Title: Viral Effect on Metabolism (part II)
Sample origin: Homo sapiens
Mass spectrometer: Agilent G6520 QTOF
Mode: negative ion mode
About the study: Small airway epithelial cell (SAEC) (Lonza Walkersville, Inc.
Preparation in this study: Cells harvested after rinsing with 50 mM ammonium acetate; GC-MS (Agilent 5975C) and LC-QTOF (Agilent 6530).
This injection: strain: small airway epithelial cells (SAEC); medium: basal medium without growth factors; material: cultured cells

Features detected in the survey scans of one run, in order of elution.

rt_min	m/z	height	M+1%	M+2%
9.16	436.942	1.2e3	-	-
9.18	378.982	1.4e3	-	-
9.18	322.082	1.3e3	-	-
9.21	789.196	1.4e3	-	-
9.23	174.106	2.0e3	-	-
9.23	113.035	1.6e3	-	-
9.24	587.073	1.8e3	-	-
9.26	908.874	1.7e3	-	-
9.26	541.149	1.3e3	-	-
9.26	585.076	1.3e3	-	-
9.28	432.947	2.8e3	-	-
9.28	729.240	2.4e3	-	-
9.28	529.117	1.8e3	-	-
9.28	114.021	1.2e3	-	-
9.29	787.199	1.6e3	-	-
9.29	550.863	1.2e3	-	-
9.31	527.126	2.7e3	-	-
9.31	391.126	1.4e3	-	-
9.33	492.904	1.9e3	-	-
9.33	339.040	1.6e3	-	-
9.34	209.076	2.8e3	-	-
9.34	187.990	1.4e3	-	-
9.36	214.044	2.0e3	-	-
9.36	490.906	1.6e3	-	-
9.36	494.963	1.4e3	-	-
9.38	118.970	3.0e3	-	-
9.38	990.089	1.7e3	-	-
9.38	313.020	1.5e3	-	-
9.38	134.897	1.4e3	-	-
9.41	1050.047	1.7e3	-	-
9.41	371.083	1.4e3	-	-
9.41	269.245	1.3e3	-	-
9.43	416.965	1.5e3	-	-
9.44	434.945	2.6e3	-	-
9.44	590.253	1.5e3	-	-
9.46	791.961	1.3e3	-	-
9.49	195.811	3.4e3	-	-
9.49	964.835	2.4e3	-	-
9.49	962.838	1.9e3	-	-
9.51	648.792	1.4e3	-	-
